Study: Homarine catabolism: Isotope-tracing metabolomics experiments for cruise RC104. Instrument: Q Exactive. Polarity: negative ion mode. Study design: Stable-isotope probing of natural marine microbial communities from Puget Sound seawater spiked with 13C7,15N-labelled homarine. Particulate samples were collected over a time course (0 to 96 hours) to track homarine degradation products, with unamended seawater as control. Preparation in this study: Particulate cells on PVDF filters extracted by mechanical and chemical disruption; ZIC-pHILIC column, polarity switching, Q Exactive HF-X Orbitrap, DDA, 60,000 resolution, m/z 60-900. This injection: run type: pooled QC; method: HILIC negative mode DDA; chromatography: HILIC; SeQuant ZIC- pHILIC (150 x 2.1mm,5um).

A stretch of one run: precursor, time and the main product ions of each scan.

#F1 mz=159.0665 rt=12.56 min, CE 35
(59.0127, 13),(65.0133, 35),(74.9926, 56),(76.9902, 20),(78.9177, 100),
(93.0527, 15),(106.0398, 50),(115.0388, 30),(118.0399, 17),(119.0478, 14),
(132.0557, 38),(132.9832, 27),(135.9817, 26),(159.0666, 53)

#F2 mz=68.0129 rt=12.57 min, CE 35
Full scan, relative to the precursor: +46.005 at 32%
(50.0024, 43),(65.9973, 3),(68.0130, 100)

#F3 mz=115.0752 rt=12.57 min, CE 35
(71.0127, 20),(71.0490, 13),(73.0395, 8),(74.9361, 5),(74.9925, 39),
(80.1066, 5),(94.0017, 6),(96.0533, 5),(115.0753, 100)

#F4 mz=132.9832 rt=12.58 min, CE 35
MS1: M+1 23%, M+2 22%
(65.0133, 1),(74.9925, 8),(91.0289, 1),(93.0000, 2),(106.0399, 1),
(132.9832, 100)

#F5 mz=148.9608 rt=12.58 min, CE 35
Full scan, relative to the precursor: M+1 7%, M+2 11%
(74.9926, 56),(75.9934, 1),(90.9321, 1),(105.0649, 3),(131.0442, 1),
(148.9609, 100)

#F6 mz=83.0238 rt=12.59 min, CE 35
(65.0132, 1),(66.9580, 2),(83.0238, 100)

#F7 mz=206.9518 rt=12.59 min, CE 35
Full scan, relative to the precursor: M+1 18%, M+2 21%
(74.9925, 1),(132.9833, 7),(188.9418, 1),(206.9519, 100)

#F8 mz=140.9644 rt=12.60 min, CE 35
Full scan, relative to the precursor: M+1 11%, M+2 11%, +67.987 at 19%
(63.9612, 7),(74.9926, 100),(140.9645, 2)

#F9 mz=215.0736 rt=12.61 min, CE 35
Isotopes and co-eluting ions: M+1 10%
(65.9570, 12),(66.9648, 21),(92.0492, 3),(93.0527, 4),(132.9833, 3),
(138.0386, 3),(142.9964, 3),(143.9997, 5),(144.0081, 5),(147.0998, 8),
(148.9608, 9),(149.1155, 12),(159.0105, 2),(215.0735, 100)

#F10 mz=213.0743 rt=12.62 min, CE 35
(63.9612, 10),(64.9690, 20),(65.9684, 2),(92.0493, 3),(93.0527, 4),
(136.0427, 3),(137.0463, 2),(141.0005, 4),(142.0041, 5),(147.0999, 7),
(148.1122, 2),(149.1155, 12),(157.0153, 2),(213.0780, 100)

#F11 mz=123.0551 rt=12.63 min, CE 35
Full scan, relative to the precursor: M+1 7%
(58.0287, 12),(64.0181, 10),(65.0133, 13),(67.9895, 7),(78.9578, 36),
(81.0446, 86),(82.0286, 28),(82.0399, 9),(82.8883, 6),(86.8631, 7),
(95.0128, 7),(96.0444, 8),(117.1179, 6),(123.0552, 100)

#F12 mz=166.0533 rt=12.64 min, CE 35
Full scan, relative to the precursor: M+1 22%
(74.9925, 3),(79.9561, 47),(80.9639, 4),(82.0398, 2),(122.0235, 2),
(122.0315, 1),(124.0505, 3),(136.0510, 1),(139.0508, 1),(166.0535, 100)

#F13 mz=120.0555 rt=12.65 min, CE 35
(61.9872, 6),(65.0133, 4),(79.0289, 5),(103.8757, 2),(105.0818, 1),
(120.0556, 100)

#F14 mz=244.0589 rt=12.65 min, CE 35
(60.9919, 19),(78.9577, 22),(88.0392, 9),(95.9605, 9),(96.9683, 31),
(186.0256, 9),(195.9576, 20),(198.0103, 8),(208.9476, 47),(216.9429, 34),
(217.9411, 8),(217.9530, 12),(226.0053, 100),(230.9421, 16)

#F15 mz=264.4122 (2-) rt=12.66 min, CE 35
(215.9373, 42),(216.4377, 74),(224.9422, 78),(225.4428, 84),(225.9416, 72),
(237.9319, 73),(238.4324, 100),(238.9314, 54),(250.9217, 53),(251.4228, 70),
(251.9203, 55),(259.9270, 40),(290.9220, 69),(308.9333, 41)

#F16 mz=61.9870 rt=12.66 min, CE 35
(61.9871, 100),(61.9951, 19)

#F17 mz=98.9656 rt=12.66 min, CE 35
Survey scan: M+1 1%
(59.0025, 69),(60.9918, 83),(92.9734, 100)

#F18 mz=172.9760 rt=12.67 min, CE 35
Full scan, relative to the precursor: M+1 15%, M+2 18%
(65.0133, 5),(74.9926, 50),(90.9702, 9),(91.0289, 3),(119.0238, 4),
(130.0041, 3),(130.9991, 4),(132.0558, 11),(132.9833, 100),(133.9841, 4),
(146.0351, 5),(154.9466, 22),(154.9588, 4),(172.9760, 90)

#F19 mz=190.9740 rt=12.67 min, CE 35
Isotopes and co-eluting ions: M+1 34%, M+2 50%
(74.9926, 1),(90.9701, 1),(132.9832, 2),(150.9584, 1),(164.9385, 2),
(190.9742, 100)

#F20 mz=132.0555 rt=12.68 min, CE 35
(50.0024, 2),(64.0179, 3),(65.0133, 6),(67.0289, 30),(71.0126, 15),
(74.9925, 19),(81.0445, 6),(88.0391, 100),(91.0289, 38),(92.9999, 3),
(105.0447, 13),(114.0184, 4),(115.0025, 29),(132.0556, 41)

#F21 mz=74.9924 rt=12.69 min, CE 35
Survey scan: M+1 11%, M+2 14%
(74.9926, 100)

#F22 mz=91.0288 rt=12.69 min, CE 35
(50.0024, 11),(59.9661, 15),(72.9194, 7),(74.9895, 100),(91.0289, 79)

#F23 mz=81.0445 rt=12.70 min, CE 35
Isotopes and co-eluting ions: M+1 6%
(62.9629, 2),(64.0180, 4),(65.0133, 16),(78.9578, 17),(81.0446, 100)

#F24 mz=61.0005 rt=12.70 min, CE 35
(60.9918, 100)

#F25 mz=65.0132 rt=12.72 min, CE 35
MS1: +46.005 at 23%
(64.0055, 2),(64.9691, 1),(65.0133, 100)

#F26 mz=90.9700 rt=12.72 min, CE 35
(50.0024, 4),(59.9661, 1),(74.9895, 9),(90.9701, 100)

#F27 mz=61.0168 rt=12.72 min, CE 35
(60.9919, 100)

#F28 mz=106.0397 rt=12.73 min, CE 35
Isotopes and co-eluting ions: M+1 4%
(59.9953, 2),(64.0181, 11),(65.0133, 16),(79.0290, 1),(102.9220, 1),
(106.0399, 100)

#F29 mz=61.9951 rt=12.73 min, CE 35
(61.9872, 100),(61.9952, 21)

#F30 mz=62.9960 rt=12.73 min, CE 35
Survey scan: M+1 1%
(60.9919, 1),(62.9961, 100)

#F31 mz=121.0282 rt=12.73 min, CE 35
(65.9972, 18),(71.0524, 10),(78.9578, 11),(93.0334, 57),(94.9917, 32),
(121.0283, 100)

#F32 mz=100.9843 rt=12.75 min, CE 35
(56.0189, 9),(56.9946, 23),(58.0285, 24),(67.8975, 9),(68.8794, 8),
(74.9925, 100),(94.9598, 9)

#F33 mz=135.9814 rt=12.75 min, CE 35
(54.9316, 3),(67.0289, 6),(76.9902, 5),(78.9577, 10),(79.0191, 5),
(91.0492, 9),(94.0397, 6),(96.0317, 6),(101.0353, 4),(109.0393, 6),
(114.1267, 4),(118.0398, 7),(133.9840, 4),(135.9817, 100)

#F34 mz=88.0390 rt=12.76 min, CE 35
(56.9510, 5),(88.0392, 100)

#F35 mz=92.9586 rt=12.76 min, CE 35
(65.0133, 100),(65.0385, 27),(65.9973, 47),(66.0166, 13),(66.0337, 14),
(73.0103, 77),(74.9896, 21),(82.9534, 8),(82.9570, 8),(83.0035, 7),
(90.9700, 28),(92.9587, 64)

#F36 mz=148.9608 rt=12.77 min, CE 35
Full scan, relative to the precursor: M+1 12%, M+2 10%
(74.9926, 62),(75.9934, 2),(148.9609, 100)

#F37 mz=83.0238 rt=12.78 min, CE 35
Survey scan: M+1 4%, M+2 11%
(56.0004, 1),(65.0133, 2),(66.9580, 2),(79.0495, 1),(83.0238, 100)

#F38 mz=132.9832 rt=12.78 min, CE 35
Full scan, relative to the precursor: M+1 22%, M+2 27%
(65.0132, 1),(67.0289, 1),(74.9926, 8),(89.0424, 1),(91.0289, 1),
(93.0002, 2),(106.0399, 1),(132.9832, 100)

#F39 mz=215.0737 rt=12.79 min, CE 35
(65.9570, 11),(66.9648, 21),(74.9926, 2),(92.0492, 3),(93.0527, 4),
(138.0384, 3),(142.9962, 3),(143.9998, 5),(144.0080, 6),(147.0998, 11),
(148.9609, 8),(149.1155, 13),(159.0109, 3),(215.0735, 100)

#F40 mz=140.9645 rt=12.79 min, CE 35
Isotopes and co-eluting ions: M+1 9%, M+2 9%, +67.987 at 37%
(63.9612, 4),(74.9926, 100),(140.9646, 2)

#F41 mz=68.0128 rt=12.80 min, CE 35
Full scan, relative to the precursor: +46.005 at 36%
(50.0024, 35),(51.0680, 1),(54.8479, 1),(65.9973, 4),(68.0129, 100)

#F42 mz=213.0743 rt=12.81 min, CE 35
(63.9612, 10),(64.9690, 21),(92.0493, 3),(93.0527, 3),(136.0427, 2),
(137.0463, 2),(141.0006, 4),(142.0041, 5),(147.0999, 8),(148.1123, 2),
(149.1156, 12),(156.0116, 1),(157.0154, 2),(213.0780, 100)

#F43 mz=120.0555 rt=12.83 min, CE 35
(56.8994, 2),(61.9871, 4),(65.0133, 3),(65.9973, 2),(72.9148, 2),
(72.9832, 2),(72.9950, 2),(79.0289, 4),(79.9762, 2),(120.0556, 100)

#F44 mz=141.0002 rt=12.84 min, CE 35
(63.9613, 6),(74.9926, 100),(75.9933, 4),(141.0006, 5)

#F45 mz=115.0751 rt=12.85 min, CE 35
(57.9976, 5),(71.0125, 16),(71.0490, 17),(73.0395, 13),(74.9925, 48),
(78.8897, 6),(115.0752, 100)

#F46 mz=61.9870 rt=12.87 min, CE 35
(61.9871, 100),(61.9951, 21)

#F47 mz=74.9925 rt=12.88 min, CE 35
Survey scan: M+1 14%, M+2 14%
(74.9926, 100)

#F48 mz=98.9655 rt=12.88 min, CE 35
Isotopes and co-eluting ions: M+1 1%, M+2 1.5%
(82.9529, 100),(93.9794, 78)

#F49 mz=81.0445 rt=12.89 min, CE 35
(62.9629, 1),(64.0181, 5),(65.0133, 17),(78.9578, 24),(81.0446, 100)

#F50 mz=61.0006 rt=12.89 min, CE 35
(60.9918, 100)

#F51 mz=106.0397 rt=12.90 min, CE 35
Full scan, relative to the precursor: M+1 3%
(59.9953, 1),(64.0180, 11),(65.0133, 15),(79.0290, 1),(103.9191, 1),
(106.0398, 100)

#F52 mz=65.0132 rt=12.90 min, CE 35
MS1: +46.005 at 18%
(63.9612, 1),(64.0055, 3),(64.9690, 1),(65.0133, 100)

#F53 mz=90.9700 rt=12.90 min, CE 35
(50.0023, 5),(59.9661, 1),(64.0180, 2),(74.9895, 9),(90.9701, 100)

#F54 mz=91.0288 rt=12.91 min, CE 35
(50.0024, 25),(59.9661, 6),(64.0055, 3),(64.0180, 4),(74.9895, 42),
(91.0289, 100)

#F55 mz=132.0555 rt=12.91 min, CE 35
(65.0132, 4),(67.0290, 19),(71.0126, 15),(74.9926, 13),(81.0445, 7),
(88.0392, 100),(91.0289, 32),(93.0001, 2),(105.0446, 9),(114.0185, 6),
(115.0025, 27),(132.0557, 33)

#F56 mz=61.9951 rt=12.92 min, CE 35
(61.9871, 100),(61.9951, 22)

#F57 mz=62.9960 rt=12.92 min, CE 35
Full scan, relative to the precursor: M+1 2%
(60.9919, 1),(62.9961, 100)

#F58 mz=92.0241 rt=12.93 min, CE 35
(50.0024, 9),(51.0057, 3),(65.0133, 100),(92.0242, 74)

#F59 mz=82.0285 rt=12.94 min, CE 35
(64.0181, 6),(65.9973, 10),(66.0085, 6),(68.9572, 2),(72.8790, 3),
(72.9130, 2),(82.0286, 100)

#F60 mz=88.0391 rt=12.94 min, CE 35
(53.4961, 8),(54.4315, 7),(58.4061, 7),(63.9907, 8),(66.5471, 9),
(66.6125, 8),(69.4234, 7),(69.4455, 7),(72.4511, 8),(72.4568, 9),
(79.2737, 8),(88.0391, 100)

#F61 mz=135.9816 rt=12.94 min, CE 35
(63.9612, 7),(67.0289, 10),(75.9934, 5),(76.9901, 6),(81.0444, 5),
(86.9587, 5),(89.9353, 5),(94.0399, 5),(96.0318, 7),(106.0396, 5),
(109.0397, 7),(118.0400, 10),(127.9596, 5),(135.9816, 100)

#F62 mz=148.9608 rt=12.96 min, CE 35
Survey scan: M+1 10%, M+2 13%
(74.9925, 58),(75.9933, 2),(106.0398, 2),(148.9609, 100)

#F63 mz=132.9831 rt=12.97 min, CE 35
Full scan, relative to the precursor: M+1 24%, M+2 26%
(65.0133, 1),(74.9925, 8),(93.0000, 2),(132.9832, 100)

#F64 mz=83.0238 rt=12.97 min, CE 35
(65.0133, 1),(66.9580, 1),(83.0239, 100)

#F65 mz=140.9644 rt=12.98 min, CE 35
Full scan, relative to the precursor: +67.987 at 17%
(63.9612, 6),(74.9926, 100)

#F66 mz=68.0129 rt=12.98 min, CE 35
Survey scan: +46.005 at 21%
(50.0024, 37),(65.9973, 4),(68.0129, 100)

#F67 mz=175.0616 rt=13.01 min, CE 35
(65.0133, 3),(74.9926, 36),(75.9935, 3),(76.9902, 9),(105.0447, 3),
(132.9835, 5),(133.0398, 6),(133.0511, 6),(134.0350, 9),(134.9808, 36),
(148.0505, 7),(148.9609, 100),(149.9619, 6),(175.0618, 9)

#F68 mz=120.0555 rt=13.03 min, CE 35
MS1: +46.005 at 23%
(61.9871, 4),(65.0133, 3),(79.0289, 3),(93.0446, 2),(98.9298, 1),
(113.9729, 1),(120.0556, 100)

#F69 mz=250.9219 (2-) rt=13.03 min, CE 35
(78.9176, 32),(80.9155, 27),(202.9466, 27),(215.9368, 45),(218.5041, 46),
(218.9397, 43),(224.9422, 72),(225.4427, 51),(237.9317, 57),(238.4319, 27),
(250.9220, 59),(268.9288, 21),(268.9774, 20),(276.9423, 100)

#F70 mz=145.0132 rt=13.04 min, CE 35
(64.0180, 9),(75.9934, 6),(77.0132, 8),(82.8851, 6),(83.0490, 14),
(91.9048, 6),(100.9248, 9),(101.0231, 26),(101.0593, 10),(102.0549, 10),
(118.0400, 100)

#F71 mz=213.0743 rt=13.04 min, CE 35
(63.9612, 11),(64.9690, 21),(65.9685, 1),(92.0493, 3),(93.0527, 4),
(136.0428, 3),(137.0464, 2),(141.0006, 4),(142.0041, 5),(147.0999, 7),
(149.1155, 12),(156.0117, 1),(157.0152, 2),(213.0780, 100)

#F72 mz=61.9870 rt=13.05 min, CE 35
(61.9871, 100),(61.9951, 23)

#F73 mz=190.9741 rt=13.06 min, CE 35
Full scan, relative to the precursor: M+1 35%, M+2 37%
(90.9701, 1),(132.9833, 2),(150.9585, 1),(164.9387, 2),(190.9742, 100)

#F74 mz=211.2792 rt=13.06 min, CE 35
(63.9612, 54),(64.9690, 100),(79.9561, 2),(91.9799, 2),(92.0493, 30),
(93.0333, 4),(134.0271, 4),(136.0428, 21),(141.0006, 36),(146.0966, 33),
(148.1122, 55),(156.0116, 16)

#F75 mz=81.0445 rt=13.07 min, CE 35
(62.9628, 2),(64.0181, 5),(65.0133, 19),(78.9578, 17),(81.0446, 100)

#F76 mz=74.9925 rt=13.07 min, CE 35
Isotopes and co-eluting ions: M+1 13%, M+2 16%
(74.9926, 100)

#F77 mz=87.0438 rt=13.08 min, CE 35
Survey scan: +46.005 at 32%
(50.0359, 4),(54.9100, 7),(73.9642, 5),(84.9661, 5),(87.0439, 100)

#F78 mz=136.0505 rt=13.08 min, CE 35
(51.0178, 19),(63.9610, 20),(65.0132, 18),(75.9931, 24),(76.9899, 21),
(78.9577, 26),(96.0316, 37),(106.0397, 28),(109.0395, 32),(118.0400, 23),
(133.9838, 38),(136.0507, 100)

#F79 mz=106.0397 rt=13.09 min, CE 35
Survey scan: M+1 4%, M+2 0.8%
(59.9952, 1),(64.0180, 10),(65.0133, 16),(79.0289, 1),(106.0398, 100)

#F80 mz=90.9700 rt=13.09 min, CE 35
(50.0024, 4),(59.9661, 1),(69.9548, 1),(74.9895, 9),(87.0601, 1),
(90.9701, 100)

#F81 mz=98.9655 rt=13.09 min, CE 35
(57.9319, 43),(59.9658, 45),(82.9528, 100)

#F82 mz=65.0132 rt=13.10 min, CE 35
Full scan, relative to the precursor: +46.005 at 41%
(64.0054, 2),(64.9690, 2),(65.0133, 100)

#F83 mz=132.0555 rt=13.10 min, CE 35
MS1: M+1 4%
(64.0180, 5),(65.0133, 19),(67.0289, 64),(71.0126, 11),(74.9926, 31),
(81.0446, 17),(88.0391, 87),(91.0289, 100),(93.0000, 4),(102.9222, 3),
(105.0446, 35),(114.0185, 6),(115.0024, 29),(132.0556, 90)

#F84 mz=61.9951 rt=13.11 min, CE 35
(61.9871, 100),(61.9951, 24)

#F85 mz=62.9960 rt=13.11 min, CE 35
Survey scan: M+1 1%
(62.9961, 100)

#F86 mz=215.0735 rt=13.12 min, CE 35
(65.9570, 11),(66.9649, 22),(92.0494, 3),(93.0528, 3),(138.0387, 2),
(142.9967, 3),(143.9998, 5),(144.0081, 5),(147.1000, 9),(148.9610, 9),
(149.1156, 12),(158.0074, 3),(159.0107, 3),(215.0737, 100)

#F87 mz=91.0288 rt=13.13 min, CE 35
(50.0023, 20),(64.0181, 6),(71.9139, 2),(73.0941, 2),(74.9895, 35),
(91.0289, 100)

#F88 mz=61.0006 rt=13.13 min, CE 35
(60.9918, 100)

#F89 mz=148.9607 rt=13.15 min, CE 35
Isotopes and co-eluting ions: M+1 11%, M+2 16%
(74.9925, 56),(106.0399, 3),(148.9609, 100)

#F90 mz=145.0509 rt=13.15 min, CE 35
(72.9380, 7),(100.9244, 10),(101.0233, 19),(101.0596, 14),(102.0549, 8),
(118.0398, 100),(128.0341, 9),(145.0512, 34)

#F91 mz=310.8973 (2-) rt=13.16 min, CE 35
(219.0709, 27),(236.9437, 47),(237.4444, 27),(245.9492, 20),(249.9337, 100),
(250.4344, 26),(258.9392, 21),(262.9237, 29),(271.9289, 78),(272.4293, 35),
(284.9181, 63),(285.4184, 21),(293.9235, 30),(307.4141, 17)
